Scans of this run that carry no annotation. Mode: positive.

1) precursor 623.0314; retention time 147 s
mass       I(rel)
125.9677   4
269.9251   4
289.9328   4
290.9161   4
291.9254   4
331.9436   10
351.9503   7
353.9475   4
393.9643   16
413.9710   13
415.9665   10
455.9824   17
457.9807   5
475.9905   14
477.9848   28
478.9857   4
540.0035   76
541.0060   9
558.0151   26
623.0322   100

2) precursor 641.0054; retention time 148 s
mass       I(rel)
325.2048   27
326.2124   19
327.1948   17
339.1869   30
366.8621   22
602.0246   100
603.0302   15
622.0330   16

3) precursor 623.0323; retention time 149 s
mass       I(rel)
269.9239   4
289.9310   6
290.9166   4
331.9444   9
333.9404   3
351.9519   8
353.9476   3
373.9569   3
393.9647   16
395.9590   4
413.9712   11
415.9666   11
455.9834   15
457.9784   5
475.9898   19
477.9850   31
478.9848   4
540.0042   83
541.0063   9
558.0138   26
623.0319   100

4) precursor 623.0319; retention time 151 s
mass       I(rel)
289.9315   5
290.9147   4
331.9446   8
351.9519   7
393.9640   18
413.9701   11
415.9654   10
455.9830   17
457.9795   5
475.9885   17
477.9865   31
478.9847   4
540.0042   81
541.0062   9
558.0162   27
623.0311   100

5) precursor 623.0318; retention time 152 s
mass       I(rel)
289.9313   5
331.9449   9
351.9524   7
353.9490   4
393.9626   18
395.9601   4
413.9698   9
415.9680   10
455.9839   16
457.9814   4
475.9890   15
477.9851   31
478.9843   5
540.0043   83
541.0070   11
558.0145   27
559.0187   4
623.0321   100

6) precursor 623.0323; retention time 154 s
mass       I(rel)
269.9247   4
289.9312   5
290.9176   4
331.9454   9
333.9407   4
351.9510   8
353.9479   4
393.9630   17
413.9704   11
415.9659   11
455.9822   15
457.9783   5
475.9901   16
477.9855   33
478.9871   4
540.0038   78
541.0076   11
558.0141   26
623.0322   100

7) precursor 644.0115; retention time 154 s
mass       I(rel)
325.2030   9
327.2221   9
339.1848   7
341.1996   7
357.1682   5
602.0135   14
622.0273   6
640.9996   5
644.0129   100

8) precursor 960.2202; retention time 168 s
mass       I(rel)
337.1660   5
339.1438   4
339.1826   60
340.1841   9
341.1978   48
342.2036   8
343.2088   5
357.1936   8
622.0276   4
644.0102   100
645.0114   27

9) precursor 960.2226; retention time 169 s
mass       I(rel)
90.9477    7
339.1845   85
340.1881   16
341.1993   57
342.2000   5
343.2149   10
357.1911   8
358.2002   5
622.0136   5
644.0128   100
645.0129   24
646.0095   4

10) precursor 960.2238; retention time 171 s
mass       I(rel)
337.1649   4
339.1834   55
340.1859   8
341.2007   32
342.2067   11
357.1971   13
358.1932   6
554.8107   4
644.0106   100
645.0067   21
764.2095   4

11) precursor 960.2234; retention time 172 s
mass       I(rel)
293.2533   5
299.0501   6
339.1840   70
340.1905   11
341.1605   5
341.2016   44
343.2190   10
357.1949   5
525.0334   4
644.0135   100
645.0161   16
690.7605   5

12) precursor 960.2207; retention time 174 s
mass       I(rel)
226.9423   3
339.1826   69
340.1865   15
341.1976   33
342.1989   5
357.1981   15
644.0106   100
645.0121   17

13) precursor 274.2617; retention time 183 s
mass       I(rel)
81.0408    6
84.9318    14
99.9604    6
105.0437   5
140.8970   7
158.9080   11
170.9374   7
186.9028   6
212.9318   7
252.9283   6
254.2375   6
256.2491   10
274.2626   100

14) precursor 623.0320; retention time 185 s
mass       I(rel)
289.9317   6
291.9268   4
331.9455   9
351.9514   7
353.9461   4
393.9628   18
395.9613   4
413.9714   11
415.9670   10
455.9821   16
457.9791   4
475.9889   17
477.9855   32
478.9850   5
540.0043   83
541.0051   10
558.0151   26
623.0308   100

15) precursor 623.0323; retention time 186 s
mass       I(rel)
269.9227   3
289.9314   5
331.9438   10
351.9497   6
393.9637   16
413.9704   10
415.9665   11
455.9833   14
457.9791   5
475.9906   17
477.9856   32
540.0040   84
541.0058   10
558.0160   29
623.0317   100

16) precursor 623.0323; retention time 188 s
mass       I(rel)
269.9258   4
287.9349   4
289.9308   6
290.9164   4
331.9444   10
333.9422   4
351.9521   6
393.9647   18
413.9726   12
415.9667   12
455.9830   16
457.9802   5
475.9896   19
477.9858   31
478.9854   4
540.0044   85
541.0062   10
558.0153   24
623.0323   100

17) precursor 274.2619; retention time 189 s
mass       I(rel)
84.9307    12
88.0456    10
99.9601    7
102.9447   7
106.0628   7
118.9756   6
130.9776   9
152.9187   7
194.9282   8
210.9426   8
254.2339   8
256.2495   14
257.2516   5
274.2617   100

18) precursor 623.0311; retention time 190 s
mass       I(rel)
269.9226   5
289.9332   5
331.9449   10
351.9522   7
353.9477   4
393.9642   16
413.9705   11
415.9657   12
455.9823   19
457.9780   6
475.9899   16
477.9858   32
478.9843   4
540.0041   81
541.0062   11
558.0153   25
623.0322   100

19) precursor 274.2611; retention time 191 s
mass       I(rel)
84.9296    7
88.0480    9
99.9581    12
106.0585   10
130.9779   5
140.8941   5
158.9048   16
159.0984   8
161.1105   7
194.9194   6
230.2294   5
254.2351   6
256.2532   21
274.2612   100

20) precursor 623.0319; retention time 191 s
mass       I(rel)
287.9363   4
289.9323   5
290.9158   5
331.9443   11
351.9520   6
353.9476   6
393.9643   17
413.9705   11
415.9666   12
455.9833   18
457.9789   5
475.9904   20
477.9849   32
478.9861   4
540.0042   86
541.0070   9
558.0151   28
623.0312   100

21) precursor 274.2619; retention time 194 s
mass       I(rel)
84.9303    7
88.0451    9
98.9589    4
99.9598    12
106.0599   7
131.0606   4
184.9726   4
186.9058   4
192.9189   4
214.9019   5
225.0339   7
254.2355   13
256.2466   24
274.2615   100

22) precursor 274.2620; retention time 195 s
mass       I(rel)
84.9306    18
88.0470    12
99.9603    9
102.0665   8
106.0601   16
107.0632   5
131.0615   4
158.9061   10
194.9327   5
211.1288   5
230.2300   6
254.2339   10
256.2513   25
259.1676   5
274.2617   100

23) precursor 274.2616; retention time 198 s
mass       I(rel)
84.9317    5
88.0459    16
106.0594   11
107.0609   6
114.8978   4
130.9747   7
132.9009   4
147.0927   4
158.9051   11
176.9201   6
194.9116   4
194.9360   5
201.9155   4
206.9630   4
210.9346   5
212.2190   9
212.9292   5
230.2368   5
254.2299   11
256.2490   21
272.1996   5
274.2610   100

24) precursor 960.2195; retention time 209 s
mass       I(rel)
339.1844   49
340.1872   22
341.1974   47
342.2061   8
343.2074   7
357.1966   25
532.8052   6
622.0247   5
644.0101   100
645.0048   15
646.0251   7
741.3149   5

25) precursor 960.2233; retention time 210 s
mass       I(rel)
107.9399   4
239.0828   4
299.0490   6
339.1826   51
340.1832   5
341.1961   20
342.2090   6
343.2047   5
357.1945   5
545.4622   4
622.0229   7
644.0123   100
645.0071   15

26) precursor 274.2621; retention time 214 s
mass       I(rel)
84.9311    2
88.0469    7
102.0644   2
103.0642   2
106.0605   6
107.0595   2
130.9782   2
212.2232   2
230.2335   3
230.9406   2
254.2336   7
256.2501   12
257.2576   4
272.2472   2
274.2617   100

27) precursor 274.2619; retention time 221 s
mass       I(rel)
70.0345    4
84.9306    6
88.0481    5
100.0475   3
102.0644   11
105.0471   4
106.0601   9
107.0601   2
133.0745   2
140.8949   3
158.9059   4
186.9010   2
194.9272   2
228.9457   2
230.2308   5
254.2342   9
255.2347   3
256.2494   20
257.2451   2
274.2617   100

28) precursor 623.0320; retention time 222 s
mass       I(rel)
269.9221   4
289.9317   5
329.9493   3
331.9442   11
351.9508   7
353.9460   4
373.9584   4
393.9644   16
413.9717   11
415.9656   10
455.9823   17
457.9793   5
475.9886   17
477.9852   33
478.9857   4
540.0041   83
541.0065   10
558.0138   26
623.0320   100

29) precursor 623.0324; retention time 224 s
mass       I(rel)
269.9235   5
287.9353   4
289.9309   7
290.9143   5
329.9485   4
331.9445   12
333.9399   4
351.9510   8
353.9470   5
393.9638   23
395.9594   5
413.9715   13
415.9663   12
455.9833   17
457.9807   7
475.9903   20
477.9865   34
478.9862   5
540.0042   90
541.0072   10
558.0162   28
623.0320   100

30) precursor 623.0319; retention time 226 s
mass       I(rel)
289.9328   6
331.9441   8
333.9407   4
351.9512   7
373.9562   4
393.9645   18
395.9620   4
413.9699   13
415.9680   12
455.9833   17
457.9776   4
475.9902   17
477.9854   30
540.0046   83
541.0062   9
558.0155   28
623.0318   100

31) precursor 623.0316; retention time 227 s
mass       I(rel)
287.9358   4
289.9315   5
291.9269   4
311.9381   4
331.9442   10
351.9511   8
353.9461   4
373.9566   4
393.9634   20
395.9598   4
413.9702   12
415.9664   13
455.9832   16
457.9807   5
475.9895   18
477.9850   32
540.0045   81
541.0061   11
558.0147   28
623.0317   100

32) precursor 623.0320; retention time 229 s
mass       I(rel)
269.9240   4
289.9318   6
290.9151   4
331.9439   12
351.9507   7
373.9562   4
393.9648   19
413.9706   13
415.9672   13
455.9830   21
457.9791   6
475.9898   18
477.9852   31
540.0037   90
541.0074   9
558.0156   30
623.0311   100

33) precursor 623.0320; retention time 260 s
mass       I(rel)
289.9324   4
291.9271   4
331.9437   9
351.9503   7
353.9487   5
373.9572   4
393.9646   18
413.9718   11
415.9684   11
455.9832   20
457.9779   6
475.9900   18
477.9861   35
478.9831   4
540.0044   85
541.0060   10
558.0146   28
623.0320   100

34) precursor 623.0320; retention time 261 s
mass       I(rel)
289.9303   4
290.9136   4
331.9424   6
351.9510   6
393.9639   17
413.9715   10
415.9662   9
455.9823   12
457.9811   4
475.9902   16
477.9852   31
478.9835   4
540.0044   73
541.0043   9
558.0150   25
623.0319   100

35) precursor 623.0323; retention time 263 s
mass       I(rel)
269.9249   4
289.9311   4
291.9265   4
331.9452   8
351.9513   5
373.9585   4
393.9637   16
395.9600   4
413.9705   11
415.9668   10
455.9821   15
457.9791   5
475.9893   15
477.9857   30
478.9816   4
540.0040   76
541.0068   10
558.0151   25
623.0316   100

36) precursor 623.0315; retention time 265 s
mass       I(rel)
269.9233   4
287.9351   4
289.9324   5
291.9267   4
311.9393   4
331.9454   10
333.9402   4
351.9510   7
353.9482   5
373.9557   4
393.9643   18
413.9703   12
415.9662   11
455.9826   17
457.9815   5
475.9893   19
477.9854   33
478.9837   4
540.0037   88
541.0065   9
558.0150   28
623.0325   100

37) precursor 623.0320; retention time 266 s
mass       I(rel)
287.9365   4
289.9313   7
290.9163   4
331.9444   11
351.9518   7
353.9482   5
373.9575   4
393.9637   17
413.9722   10
415.9675   12
455.9850   15
457.9784   7
475.9897   18
477.9860   32
478.9830   4
540.0041   80
541.0062   10
558.0151   26
623.0316   100

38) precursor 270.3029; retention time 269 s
mass       I(rel)
84.9310    2
91.0248    1
102.1034   3
107.0600   1
143.0641   1
166.9995   1
184.1880   4
185.1115   1
186.2030   44
187.2062   2
208.9073   1
212.9413   1
226.2345   2
270.3029   100

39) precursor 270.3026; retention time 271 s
mass       I(rel)
85.0718    1
102.1011   3
114.8960   1
130.9784   1
132.9058   1
184.1842   3
185.1922   1
186.2028   27
187.2081   2
197.1130   1
270.3028   100

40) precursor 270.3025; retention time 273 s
mass       I(rel)
85.0730    1
100.0842   1
102.1004   3
148.9889   1
149.0316   1
184.1875   6
186.2029   35
187.2056   3
188.2081   1
226.2352   1
250.9376   1
270.3032   100

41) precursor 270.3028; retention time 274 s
mass       I(rel)
84.9303    1
85.0724    1
102.1005   2
160.9014   1
184.1867   2
186.2034   31
187.2057   3
270.3029   100

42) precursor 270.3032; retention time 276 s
mass       I(rel)
85.0720    1
102.1005   3
114.1011   1
184.1881   3
186.2032   30
187.2068   3
270.3026   100

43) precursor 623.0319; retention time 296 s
mass       I(rel)
269.9233   4
289.9304   5
331.9441   9
351.9526   6
393.9641   17
413.9714   10
415.9674   9
455.9833   15
457.9787   4
475.9901   15
477.9849   29
478.9840   4
540.0037   77
541.0051   8
558.0150   24
559.0150   4
623.0317   100

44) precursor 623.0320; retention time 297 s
mass       I(rel)
287.9356   4
289.9332   4
329.9485   4
331.9444   9
351.9522   7
353.9464   5
393.9648   19
395.9595   4
413.9704   11
415.9680   13
455.9844   17
457.9788   6
475.9901   18
477.9861   33
540.0037   81
541.0067   10
558.0157   29
559.0176   4
623.0313   100

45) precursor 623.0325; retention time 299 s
mass       I(rel)
269.9248   4
289.9319   5
290.9147   3
331.9440   9
333.9404   4
351.9520   5
353.9456   4
393.9642   19
413.9693   11
415.9673   10
455.9825   18
457.9795   5
475.9885   16
477.9850   29
540.0038   82
541.0065   10
558.0161   27
559.0154   4
623.0319   100

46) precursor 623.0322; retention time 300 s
mass       I(rel)
287.9364   4
289.9319   6
290.9162   4
291.9290   4
331.9451   10
351.9518   7
353.9477   4
373.9554   4
393.9651   16
395.9605   4
413.9715   12
415.9671   12
455.9826   17
457.9787   4
475.9893   17
477.9860   31
478.9838   4
540.0045   82
541.0054   8
558.0159   26
623.0316   100

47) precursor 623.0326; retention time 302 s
mass       I(rel)
289.9325   6
329.9481   4
331.9452   9
351.9523   7
353.9462   4
393.9640   19
413.9704   11
415.9672   12
455.9826   18
457.9791   5
475.9903   19
477.9856   32
478.9844   4
540.0044   86
541.0077   13
558.0157   27
623.0317   100

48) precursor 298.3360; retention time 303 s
mass       I(rel)
95.0564    3
107.0587   4
129.0441   3
131.0624   7
133.0760   5
135.0577   3
143.0621   4
158.9073   5
163.0168   3
169.0804   4
173.0827   3
175.0920   4
186.2027   61
187.2041   7
197.1156   3
199.0980   3
214.2378   5
214.8980   3
224.9237   3
254.2757   4
296.2814   5
298.3363   100

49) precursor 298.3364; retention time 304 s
mass       I(rel)
81.0404    5
84.9316    6
95.0207    6
97.0735    7
97.9658    5
102.1008   8
112.9672   4
119.0607   6
145.0799   6
158.9071   10
159.0579   8
171.0970   5
184.1841   9
186.2036   100
187.2067   11
214.2373   4
223.1336   7
254.2683   13
255.2735   5
281.1770   5
296.2837   5
298.3347   98

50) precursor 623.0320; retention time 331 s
mass       I(rel)
287.9363   4
289.9318   5
331.9451   10
333.9407   4
351.9513   6
353.9497   5
373.9569   3
393.9648   21
395.9575   4
413.9709   13
415.9663   13
455.9843   16
457.9783   6
475.9903   18
477.9859   31
478.9824   4
540.0041   84
541.0045   12
558.0153   27
623.0319   100

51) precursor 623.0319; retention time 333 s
mass       I(rel)
269.9229   4
289.9320   6
290.9159   5
331.9458   12
351.9514   8
353.9459   6
393.9648   20
413.9703   12
415.9674   12
455.9827   16
457.9792   5
475.9894   20
477.9858   36
478.9817   4
540.0042   82
541.0079   9
558.0161   31
559.0173   4
623.0321   100

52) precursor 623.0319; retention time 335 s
mass       I(rel)
287.9365   4
289.9321   5
331.9446   9
351.9518   6
373.9558   4
393.9638   18
413.9712   9
415.9669   12
455.9831   14
457.9797   4
475.9899   18
477.9857   31
540.0040   77
541.0065   10
558.0150   25
623.0317   100

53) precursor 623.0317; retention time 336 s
mass       I(rel)
287.9361   4
289.9310   7
309.9409   4
329.9501   3
331.9444   10
351.9507   6
353.9464   5
393.9636   20
413.9702   12
415.9667   12
455.9829   16
457.9771   5
475.9893   17
477.9852   30
478.9852   4
540.0040   82
541.0057   11
558.0148   26
559.0175   4
623.0320   100

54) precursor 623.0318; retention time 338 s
mass       I(rel)
269.9257   4
289.9323   5
290.9165   4
331.9443   10
333.9405   4
351.9518   6
393.9638   17
413.9718   12
415.9669   11
455.9815   17
457.9800   5
475.9886   17
477.9851   32
478.9844   4
540.0038   84
541.0063   13
558.0148   30
623.0318   100

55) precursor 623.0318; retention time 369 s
mass       I(rel)
269.9225   4
289.9323   6
331.9447   10
333.9411   4
351.9510   6
393.9644   20
413.9725   10
415.9676   11
455.9834   15
457.9784   5
475.9906   18
477.9854   30
478.9865   4
540.0040   80
541.0075   10
558.0160   30
623.0319   100

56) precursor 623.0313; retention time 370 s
mass       I(rel)
269.9238   4
289.9315   7
331.9443   12
351.9508   6
353.9474   4
393.9647   18
413.9715   12
415.9658   11
455.9826   15
457.9781   5
475.9905   17
477.9856   28
478.9836   4
540.0038   83
541.0070   10
558.0153   27
623.0320   100

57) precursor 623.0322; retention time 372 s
mass       I(rel)
290.9161   4
331.9455   8
351.9507   5
353.9453   4
393.9640   17
413.9708   10
415.9663   11
455.9823   14
457.9802   5
475.9894   19
477.9852   30
540.0042   80
541.0070   9
558.0141   23
623.0326   100

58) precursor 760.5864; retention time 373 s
mass       I(rel)
184.0547   100
359.0149   5
429.0770   6

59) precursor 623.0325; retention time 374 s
mass       I(rel)
287.9363   4
289.9306   5
331.9441   10
351.9521   6
371.9610   4
373.9573   4
393.9641   19
395.9619   4
413.9717   10
415.9662   11
455.9827   17
457.9773   5
475.9897   18
477.9862   30
540.0038   81
541.0061   10
558.0157   25
623.0322   100

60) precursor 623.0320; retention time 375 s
mass       I(rel)
269.9240   4
289.9317   6
291.9289   4
331.9442   13
351.9514   9
373.9574   4
393.9640   22
395.9612   4
413.9707   12
415.9654   12
455.9823   20
457.9793   6
475.9896   19
477.9855   35
478.9865   4
540.0046   92
541.0079   10
558.0162   29
559.0236   4
623.0320   100

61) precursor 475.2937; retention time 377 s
mass       I(rel)
80.9155    2
123.0948   2
157.0595   6
251.0332   100
252.0344   19
253.0336   4
269.0457   7
307.0984   76
308.1032   16
350.8683   2
363.1644   89
364.1666   27
419.2325   4
419.9959   2

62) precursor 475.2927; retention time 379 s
mass       I(rel)
200.9353   3
251.0325   100
252.0356   9
307.0979   97
308.1017   21
363.1647   76
364.1635   11
365.1707   4
381.1865   3
387.0546   3
415.8156   3
419.2208   5
473.3272   3

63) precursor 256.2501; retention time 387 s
mass       I(rel)
74.0312    3
88.0475    16
89.0495    2
102.0648   6
116.0842   2
116.9724   2
121.0800   2
166.9229   2
212.2227   5
256.2501   100

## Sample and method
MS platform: maXis
Study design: Extracts and solid-phase extraction (SPE) fractions of cyanobacteria (Rivulariaceae) were analysed by LC-MS/MS for molecular networking. The runs include crude extracts, SPE fractions, methanol blanks and QC samples; no treatment comparison is designed.
Run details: run type: blank; method: C18 reversed phase LC-MS/MS, maXis Q-TOF, ESI
Data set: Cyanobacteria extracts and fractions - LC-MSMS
